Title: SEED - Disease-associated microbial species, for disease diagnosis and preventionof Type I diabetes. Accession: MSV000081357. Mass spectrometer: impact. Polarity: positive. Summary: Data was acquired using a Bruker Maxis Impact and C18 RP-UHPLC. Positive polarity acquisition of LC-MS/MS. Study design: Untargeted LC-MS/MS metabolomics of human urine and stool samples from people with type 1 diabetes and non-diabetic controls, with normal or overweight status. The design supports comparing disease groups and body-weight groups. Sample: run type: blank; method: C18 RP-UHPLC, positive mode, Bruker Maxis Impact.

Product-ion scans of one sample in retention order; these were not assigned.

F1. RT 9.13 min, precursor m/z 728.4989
m/z	height
728.499	1.000
725.834	0.708
725.496	0.621
726.167	0.483
726.503	0.261
724.971	0.107
726.837	0.103
725.970	0.033
725.160	0.019

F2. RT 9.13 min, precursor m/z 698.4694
m/z	height
698.470	1.000
696.964	0.034
696.473	0.033
695.435	0.032
695.547	0.030
695.479	0.025
226.951	0.021
349.181	0.016
563.380	0.015
662.949	0.014
197.151	0.014
679.446	0.012
117.091	0.012
175.132	0.012
662.439	0.011
387.229	0.011
115.076	0.011
133.086	0.010

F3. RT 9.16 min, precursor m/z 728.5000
m/z	height
728.499	1.000
725.833	0.294
725.496	0.276
726.167	0.216
726.502	0.124
724.967	0.046
726.835	0.044
725.972	0.013
725.170	0.008
447.292	0.008
117.092	0.007
505.333	0.007

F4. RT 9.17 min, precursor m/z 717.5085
m/z	height
715.532	1.000
447.293	0.724
389.252	0.585
117.091	0.548
505.334	0.530
175.133	0.501
563.376	0.401
679.459	0.378
467.310	0.362
233.174	0.309
621.419	0.289
313.198	0.286
438.288	0.265
380.247	0.261
331.207	0.255
157.103	0.249
409.268	0.235
496.331	0.223

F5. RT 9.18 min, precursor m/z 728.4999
m/z	height
728.499	1.000
725.834	0.197
725.499	0.178
726.168	0.142
726.503	0.071
726.838	0.029
724.969	0.021
725.971	0.008
447.291	0.008
505.336	0.007
563.377	0.006
117.090	0.006

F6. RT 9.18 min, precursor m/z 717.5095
m/z	height
715.537	1.000
447.292	0.825
505.336	0.720
117.091	0.676
389.251	0.591
175.133	0.544
621.421	0.448
563.373	0.425
409.269	0.417
157.104	0.401
313.198	0.394
467.309	0.376
679.456	0.321
331.211	0.295
438.287	0.261
186.124	0.247
233.176	0.227
371.238	0.207

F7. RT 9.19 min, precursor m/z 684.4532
m/z	height
684.454	1.000
680.943	0.501
681.447	0.321
681.950	0.132
366.138	0.076
682.452	0.071
367.141	0.063
661.952	0.051
338.107	0.049
365.137	0.040
680.439	0.039
339.112	0.034
661.447	0.029
682.947	0.027
662.449	0.024
680.809	0.022
563.382	0.017
337.104	0.015

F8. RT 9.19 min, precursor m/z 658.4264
m/z	height
658.428	1.000
655.440	0.130
656.407	0.119
305.157	0.101
656.479	0.081
655.932	0.065
656.077	0.046
656.919	0.028
337.108	0.023
656.737	0.022

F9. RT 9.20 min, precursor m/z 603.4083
m/z	height
603.409	1.000
601.415	0.334
600.414	0.068
600.901	0.046
365.134	0.034
601.293	0.026
337.101	0.024
345.200	0.022
346.205	0.019

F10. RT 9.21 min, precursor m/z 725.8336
m/z	height
725.833	1.000
389.251	0.046
447.292	0.043
505.333	0.036
563.375	0.036
621.423	0.033
117.092	0.032
679.463	0.031
175.134	0.029
723.397	0.023
723.492	0.022
337.103	0.022
467.309	0.018
157.104	0.017
313.197	0.017
233.173	0.017
409.265	0.016
496.331	0.015

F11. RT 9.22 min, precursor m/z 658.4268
m/z	height
658.427	1.000
655.468	0.159
656.456	0.096
305.157	0.071
655.954	0.058
655.381	0.039
158.963	0.035
656.087	0.034
655.837	0.026
419.228	0.024

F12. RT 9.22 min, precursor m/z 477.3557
m/z	height
477.352	1.000
475.315	0.112
475.815	0.053
474.341	0.034

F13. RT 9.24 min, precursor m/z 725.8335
m/z	height
725.833	1.000
563.372	0.037
505.333	0.036
621.420	0.033
447.293	0.029
117.091	0.029
679.463	0.028
389.251	0.027
175.132	0.024
186.124	0.022
467.310	0.019
723.498	0.018
438.289	0.016
409.268	0.014
525.353	0.013
337.102	0.013
506.339	0.013
157.104	0.012

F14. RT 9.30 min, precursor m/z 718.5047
m/z	height
715.529	1.000
409.270	0.556
716.535	0.520
447.295	0.490
467.311	0.485
389.251	0.473
115.075	0.461
438.291	0.400
505.335	0.391
496.329	0.351
525.354	0.331
380.248	0.322
117.091	0.297
175.133	0.290
621.419	0.287
714.980	0.265
679.458	0.246
563.374	0.243

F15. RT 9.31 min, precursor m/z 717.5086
m/z	height
713.977	1.000
714.479	0.607
715.531	0.543
467.309	0.373
447.290	0.308
438.286	0.290
714.977	0.270
496.328	0.228
505.334	0.217
409.268	0.216
389.251	0.211
438.792	0.190
380.246	0.187
117.091	0.173
525.849	0.156
175.132	0.145
563.378	0.140
525.350	0.139

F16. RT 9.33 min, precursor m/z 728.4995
m/z	height
725.834	1.000
725.499	0.806
726.167	0.709
726.501	0.333
728.498	0.282
726.837	0.139

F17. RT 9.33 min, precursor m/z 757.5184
m/z	height
757.520	1.000
754.507	0.031
755.517	0.027
505.335	0.011
753.991	0.010
175.134	0.010
727.491	0.008
728.503	0.008
447.295	0.008
389.251	0.008
117.090	0.007
563.373	0.007
727.995	0.006
729.001	0.005
754.997	0.005

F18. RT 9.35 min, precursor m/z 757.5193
m/z	height
757.521	1.000
754.498	0.014
755.560	0.010
755.519	0.010
447.293	0.009
753.992	0.006
175.133	0.006
117.090	0.005
505.332	0.005

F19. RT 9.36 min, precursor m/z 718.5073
m/z	height
715.528	1.000
467.310	0.799
438.291	0.781
496.332	0.634
380.247	0.621
409.269	0.582
714.976	0.579
447.291	0.544
117.091	0.515
716.536	0.443
525.350	0.400
438.791	0.392
351.225	0.371
505.334	0.359
554.373	0.339
389.252	0.336
679.460	0.281
467.810	0.279

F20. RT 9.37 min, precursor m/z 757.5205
m/z	height
757.521	1.000
447.293	0.007
505.337	0.007
755.559	0.007
389.249	0.006
621.415	0.005

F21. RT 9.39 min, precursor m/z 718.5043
m/z	height
715.533	1.000
496.330	0.776
467.308	0.765
438.291	0.720
409.266	0.632
380.247	0.573
716.537	0.516
447.295	0.453
438.790	0.396
389.249	0.369
525.350	0.366
496.833	0.354
117.091	0.339
714.979	0.313
467.814	0.311
554.375	0.301
351.222	0.285
505.337	0.280

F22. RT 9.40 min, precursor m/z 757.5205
m/z	height
757.520	1.000
447.293	0.007
563.378	0.006
389.250	0.006
505.334	0.006
755.562	0.005
621.417	0.005

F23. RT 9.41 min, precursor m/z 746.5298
m/z	height
725.836	1.000
725.498	0.802
726.169	0.670
447.293	0.317
726.500	0.278
505.333	0.262
117.091	0.218
621.419	0.215
389.251	0.202
563.380	0.193
744.840	0.150
186.123	0.140
679.457	0.138
175.133	0.138
737.509	0.124
726.844	0.123
744.515	0.123
233.174	0.120

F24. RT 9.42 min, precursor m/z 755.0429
m/z	height
505.334	1.000
447.292	0.957
563.373	0.901
389.252	0.825
621.416	0.782
753.499	0.671
679.459	0.664
117.091	0.659
751.513	0.650
175.133	0.586
737.499	0.524
752.515	0.524
186.124	0.498
313.201	0.401
157.104	0.396
680.465	0.373
622.421	0.360
752.984	0.347

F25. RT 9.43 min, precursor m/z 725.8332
m/z	height
725.833	1.000
438.286	0.018
467.311	0.015
409.265	0.013
447.293	0.013
525.353	0.011
496.332	0.010
722.487	0.010
679.461	0.010
467.813	0.010
621.419	0.010
389.253	0.010
380.245	0.010
496.833	0.010
505.331	0.009
117.090	0.008
351.222	0.008
438.792	0.008

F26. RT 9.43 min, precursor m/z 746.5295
m/z	height
725.832	1.000
725.499	0.891
726.171	0.498
726.503	0.303
447.293	0.290
389.252	0.271
117.091	0.231
505.335	0.223
563.378	0.214
744.509	0.179
621.420	0.174
679.457	0.156
175.133	0.155
744.849	0.119
737.502	0.112
744.183	0.106
726.838	0.103
115.075	0.099

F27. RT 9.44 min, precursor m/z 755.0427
m/z	height
505.334	1.000
447.291	0.986
751.516	0.901
389.251	0.830
752.486	0.820
117.091	0.811
679.463	0.727
563.378	0.711
621.417	0.684
753.486	0.620
175.134	0.519
157.104	0.515
186.122	0.464
737.499	0.463
752.980	0.434
233.174	0.392
506.336	0.296
115.074	0.292

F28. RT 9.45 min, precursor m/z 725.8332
m/z	height
725.834	1.000
409.267	0.016
438.290	0.016
467.309	0.014
496.333	0.012
447.293	0.012
679.461	0.011
723.491	0.010
389.252	0.010
380.246	0.010
505.330	0.010
496.836	0.009
563.378	0.009
554.372	0.009
117.092	0.009
621.420	0.009
525.352	0.009
438.792	0.008

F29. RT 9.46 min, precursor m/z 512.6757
m/z	height
512.675	1.000
510.319	0.084
400.846	0.083
158.966	0.067
509.321	0.062
466.354	0.060

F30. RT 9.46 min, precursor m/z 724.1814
m/z	height
720.988	1.000
721.485	0.826
720.484	0.618
722.494	0.291
438.289	0.249
721.989	0.219
467.305	0.182
496.331	0.171
409.269	0.166
679.459	0.158
447.296	0.147
621.421	0.118
389.249	0.110
505.335	0.106
525.354	0.105
380.249	0.093
563.377	0.090
467.805	0.081

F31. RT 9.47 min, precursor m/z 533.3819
m/z	height
531.386	1.000
533.382	0.751
158.962	0.050
530.872	0.034
530.366	0.022
191.067	0.021

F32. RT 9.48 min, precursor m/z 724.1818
m/z	height
721.487	1.000
720.985	0.870
720.482	0.557
722.488	0.396
467.309	0.273
438.288	0.260
496.328	0.257
525.350	0.207
409.267	0.196
380.247	0.167
447.290	0.154
389.251	0.148
721.992	0.147
679.462	0.144
505.335	0.133
621.425	0.125
438.788	0.120
563.375	0.113

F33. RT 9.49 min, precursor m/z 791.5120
m/z	height
757.522	1.000
758.022	0.846
758.527	0.445
756.513	0.345
788.045	0.292
787.545	0.244
757.018	0.206
759.025	0.174
788.542	0.148
789.554	0.091
726.167	0.031
365.136	0.030
409.269	0.028
117.090	0.026
726.514	0.026
737.507	0.025
759.528	0.025
467.807	0.024

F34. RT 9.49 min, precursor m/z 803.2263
m/z	height
803.224	1.000
801.556	0.040
801.602	0.035
799.579	0.031
801.508	0.028
800.597	0.026
736.535	0.025
496.330	0.024
496.833	0.022
438.286	0.021
757.512	0.020
800.530	0.020
117.090	0.020
438.790	0.019
467.315	0.018
380.243	0.016
756.500	0.016
409.261	0.015

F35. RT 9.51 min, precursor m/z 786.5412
m/z	height
786.542	1.000
757.521	0.108
758.022	0.058
783.601	0.054
757.020	0.042
756.509	0.040
783.548	0.037
784.208	0.031
783.877	0.031
784.606	0.024
758.516	0.014
505.336	0.012
447.295	0.012
226.951	0.012
337.106	0.010
679.464	0.010
784.008	0.009
563.380	0.009

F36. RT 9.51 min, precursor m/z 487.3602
m/z	height
487.360	1.000
485.350	0.077
240.918	0.072
158.964	0.043
319.139	0.028
222.907	0.025

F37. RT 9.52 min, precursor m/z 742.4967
m/z	height
742.497	1.000
725.501	0.213
739.572	0.121
725.830	0.085
740.572	0.074
678.607	0.040
115.076	0.037
389.250	0.036
87.043	0.033
726.169	0.033
447.289	0.032
719.992	0.030
719.494	0.030
726.504	0.027
117.090	0.025
226.950	0.024
621.415	0.024
740.496	0.023

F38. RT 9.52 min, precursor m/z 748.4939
m/z	height
725.498	1.000
725.833	1.000
726.169	0.671
726.501	0.334
726.840	0.182
744.845	0.146
745.179	0.122
745.514	0.091
678.601	0.059
746.533	0.055
389.253	0.041
745.847	0.038
744.506	0.035
679.605	0.034
447.293	0.032
505.331	0.032
727.174	0.032
175.131	0.027

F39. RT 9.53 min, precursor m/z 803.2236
m/z	height
803.223	1.000
799.593	0.036
801.603	0.031
800.592	0.029
226.949	0.026
801.549	0.025
800.512	0.022
496.827	0.020
467.312	0.019
736.543	0.018
554.365	0.017
186.123	0.016
447.293	0.015
501.339	0.014
496.330	0.014
612.427	0.014
738.505	0.013
380.251	0.013

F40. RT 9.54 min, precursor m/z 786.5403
m/z	height
786.542	1.000
783.596	0.021
757.524	0.014
783.547	0.012
784.596	0.011
621.418	0.010
784.552	0.009
117.090	0.009
505.335	0.009
783.872	0.008
175.134	0.007
757.012	0.007
784.210	0.006
447.291	0.006
563.379	0.006
758.025	0.006
756.514	0.006
679.464	0.006

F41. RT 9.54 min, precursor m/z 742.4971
m/z	height
742.497	1.000
725.499	0.173
725.831	0.102
739.570	0.079
740.578	0.050
739.523	0.046
739.466	0.026
117.090	0.025
726.172	0.023
563.378	0.021
719.992	0.019
719.500	0.019
678.606	0.018
621.417	0.017
740.492	0.017
706.498	0.016
738.978	0.016
679.456	0.016

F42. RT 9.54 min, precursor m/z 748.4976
m/z	height
725.834	1.000
725.499	0.865
726.167	0.579
726.502	0.297
745.184	0.155
726.835	0.106
744.843	0.095
745.515	0.085
678.605	0.064
727.173	0.040
744.512	0.029
745.850	0.029
679.602	0.026
746.536	0.023
746.498	0.021
725.359	0.021

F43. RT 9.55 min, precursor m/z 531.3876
m/z	height
531.388	1.000
529.374	0.075
90.976	0.029
135.003	0.020

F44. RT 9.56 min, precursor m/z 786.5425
m/z	height
786.542	1.000
783.595	0.010
621.418	0.007
175.134	0.007
447.294	0.007
563.377	0.006
389.250	0.006
784.612	0.006
505.336	0.005

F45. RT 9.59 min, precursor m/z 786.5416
m/z	height
786.542	1.000
563.378	0.007
447.295	0.007
505.332	0.007
389.251	0.005
621.418	0.005
679.458	0.005

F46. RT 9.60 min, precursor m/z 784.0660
m/z	height
505.337	1.000
447.292	0.989
563.374	0.935
621.419	0.757
389.253	0.746
117.091	0.677
679.461	0.655
175.133	0.523
737.506	0.486
186.124	0.431
233.175	0.373
725.833	0.342
157.120	0.320
781.578	0.316
622.427	0.300
564.380	0.285
157.104	0.277
725.501	0.277

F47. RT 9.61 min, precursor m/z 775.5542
m/z	height
447.291	1.000
389.251	0.876
505.337	0.819
117.090	0.818
563.377	0.792
621.419	0.672
175.132	0.584
679.462	0.552
331.210	0.396
737.504	0.393
186.124	0.390
772.527	0.368
564.381	0.341
448.296	0.320
157.104	0.301
115.075	0.291
157.119	0.291
313.198	0.291

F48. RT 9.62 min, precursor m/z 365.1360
m/z	height
365.135	1.000
90.977	0.608
158.965	0.424
226.953	0.159
105.034	0.048
184.890	0.046
300.890	0.045
243.095	0.044

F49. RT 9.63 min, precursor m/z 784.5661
m/z	height
505.335	1.000
447.290	0.950
563.374	0.861
621.417	0.833
679.462	0.739
389.251	0.725
737.501	0.639
117.091	0.614
186.123	0.572
175.133	0.564
725.832	0.479
331.211	0.409
725.498	0.365
448.297	0.333
115.075	0.329
99.080	0.307
157.104	0.304
680.466	0.298

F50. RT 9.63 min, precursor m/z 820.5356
m/z	height
786.541	1.000
787.043	0.903
787.545	0.566
788.046	0.193
785.533	0.087
786.036	0.054
788.543	0.050
802.889	0.032
803.218	0.029
803.557	0.024
786.432	0.023

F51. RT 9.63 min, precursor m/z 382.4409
m/z	height
382.439	1.000
85.102	0.036

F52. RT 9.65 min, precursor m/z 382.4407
m/z	height
382.441	1.000
90.977	0.040
242.286	0.026

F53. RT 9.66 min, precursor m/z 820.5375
m/z	height
786.541	1.000
787.044	0.891
787.545	0.516
788.042	0.165
785.536	0.133
786.040	0.099
788.549	0.054
803.215	0.043
802.893	0.041
816.560	0.040
817.067	0.028
817.563	0.021

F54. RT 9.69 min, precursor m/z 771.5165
m/z	height
771.519	1.000
725.831	0.177
725.497	0.160
226.953	0.132
389.252	0.120
769.433	0.103
769.526	0.099
769.940	0.098
726.168	0.095
447.296	0.078
768.851	0.073
115.075	0.066
621.418	0.062
769.189	0.058
726.502	0.055
769.855	0.052
505.338	0.052
117.090	0.045

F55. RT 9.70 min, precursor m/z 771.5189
m/z	height
771.518	1.000
725.835	0.160
226.951	0.133
725.498	0.114
769.433	0.110
769.935	0.099
769.522	0.080
726.162	0.077
769.191	0.074
768.858	0.069
447.292	0.055
563.379	0.049
679.464	0.048
117.091	0.042
389.252	0.041
745.516	0.038
362.926	0.035
505.332	0.035

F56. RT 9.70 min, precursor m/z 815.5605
m/z	height
815.561	1.000
786.542	0.294
787.042	0.191
786.040	0.069
785.530	0.059
787.546	0.048
813.462	0.042
813.963	0.040
813.534	0.023
812.531	0.021
117.091	0.015
679.463	0.014
814.043	0.013
447.294	0.013
678.599	0.013
621.416	0.012
725.511	0.011
175.132	0.011

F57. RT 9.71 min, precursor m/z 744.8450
m/z	height
725.833	1.000
725.499	0.855
744.846	0.597
726.167	0.566
726.502	0.299
741.585	0.197
742.589	0.109
726.838	0.093
678.605	0.068
743.001	0.043
742.494	0.039
679.609	0.036
727.173	0.032
741.504	0.030
726.064	0.025
725.715	0.023
226.949	0.022
467.811	0.021

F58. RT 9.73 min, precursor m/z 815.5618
m/z	height
815.563	1.000
786.542	0.052
787.042	0.029
813.960	0.013
389.251	0.013
813.454	0.012
447.293	0.012
786.026	0.011
679.458	0.011
226.951	0.009
175.132	0.009
785.536	0.009
621.418	0.008
813.565	0.008
678.599	0.007
787.550	0.007
563.373	0.007
812.522	0.007

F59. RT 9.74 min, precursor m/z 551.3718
m/z	height
551.374	1.000
549.869	0.052
549.408	0.045
549.349	0.029
519.344	0.026
415.318	0.026
226.952	0.023
548.384	0.023

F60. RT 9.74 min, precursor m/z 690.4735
m/z	height
690.475	1.000
226.952	0.106
687.536	0.063
687.144	0.057
216.922	0.051
687.448	0.042
688.531	0.037
158.961	0.033
688.455	0.027
688.787	0.021

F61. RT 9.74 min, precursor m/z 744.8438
m/z	height
725.834	1.000
725.500	0.965
744.848	0.880
726.166	0.634
741.585	0.326
726.505	0.303
742.590	0.174
726.839	0.102
678.599	0.077
742.507	0.061
743.006	0.058
226.951	0.048
727.182	0.048
679.606	0.041
265.964	0.022
505.337	0.020

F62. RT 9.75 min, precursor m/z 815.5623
m/z	height
815.563	1.000
563.377	0.010
117.091	0.009
447.292	0.008
786.536	0.007
621.420	0.007
737.500	0.007
505.335	0.006
389.249	0.005

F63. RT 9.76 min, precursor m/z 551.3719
m/z	height
551.373	1.000
549.869	0.032
265.137	0.018
549.340	0.018
226.954	0.017
322.870	0.017
549.405	0.015
240.919	0.014

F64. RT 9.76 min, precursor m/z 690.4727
m/z	height
690.473	1.000
687.535	0.106
226.950	0.079
216.923	0.052
687.485	0.049
688.538	0.048
687.139	0.037
688.472	0.028
619.439	0.019
686.962	0.017

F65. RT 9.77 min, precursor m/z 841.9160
m/z	height
841.919	1.000
839.568	0.216
226.949	0.167
838.572	0.116
839.072	0.094
815.559	0.092
467.314	0.071
362.927	0.067
430.914	0.063
816.068	0.062
840.058	0.050
158.965	0.042
294.940	0.031
525.344	0.031
525.848	0.029
679.460	0.026
838.052	0.026
175.134	0.025

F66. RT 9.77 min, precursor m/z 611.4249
m/z	height
611.427	1.000
608.165	0.427
608.414	0.311
608.668	0.205
608.919	0.167
609.420	0.150
337.105	0.116
158.966	0.101
608.475	0.090
608.744	0.079
609.074	0.075
609.921	0.075
226.949	0.071
607.896	0.055

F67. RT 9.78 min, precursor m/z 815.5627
m/z	height
815.563	1.000
563.378	0.007
679.459	0.006
505.332	0.006
447.294	0.006
621.420	0.005
175.133	0.005

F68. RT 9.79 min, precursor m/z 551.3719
m/z	height
551.372	1.000
505.337	0.014
389.253	0.013
549.383	0.008
548.378	0.008
158.970	0.007
447.296	0.007
117.091	0.006

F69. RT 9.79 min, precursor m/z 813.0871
m/z	height
447.293	1.000
505.335	0.889
563.376	0.792
621.417	0.763
389.251	0.651
679.459	0.594
737.500	0.569
117.092	0.538
175.132	0.476
795.547	0.435
186.125	0.386
564.379	0.361
331.210	0.309
157.104	0.299
215.145	0.289
157.118	0.279
371.242	0.268
506.337	0.249

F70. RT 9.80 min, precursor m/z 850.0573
m/z	height
815.562	1.000
816.064	0.877
816.568	0.445
817.066	0.186
817.572	0.059
814.553	0.057
815.059	0.042
803.217	0.024

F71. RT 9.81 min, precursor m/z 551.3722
m/z	height
551.371	1.000
505.335	0.007
117.093	0.007
389.248	0.007
549.387	0.006
447.296	0.006

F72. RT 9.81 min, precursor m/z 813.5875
m/z	height
505.331	1.000
447.293	0.937
621.419	0.918
679.461	0.809
389.252	0.799
737.503	0.795
563.375	0.749
117.091	0.604
795.539	0.474
175.132	0.446
680.464	0.338
186.124	0.333
331.208	0.317
215.146	0.285
157.103	0.275
622.420	0.275
313.199	0.273
233.175	0.269

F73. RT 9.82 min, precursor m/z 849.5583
m/z	height
815.563	1.000
816.064	0.950
816.566	0.533
817.068	0.196
814.557	0.084
817.568	0.064
815.058	0.055
803.562	0.022
818.077	0.021

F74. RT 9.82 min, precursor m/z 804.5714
m/z	height
802.889	1.000
447.290	0.102
505.335	0.098
621.417	0.093
117.091	0.080
563.378	0.077
801.039	0.074
679.461	0.073
389.250	0.071
801.544	0.069
795.546	0.054
737.501	0.052
186.125	0.050
175.134	0.049
331.208	0.043
233.173	0.042
157.121	0.035
506.336	0.033
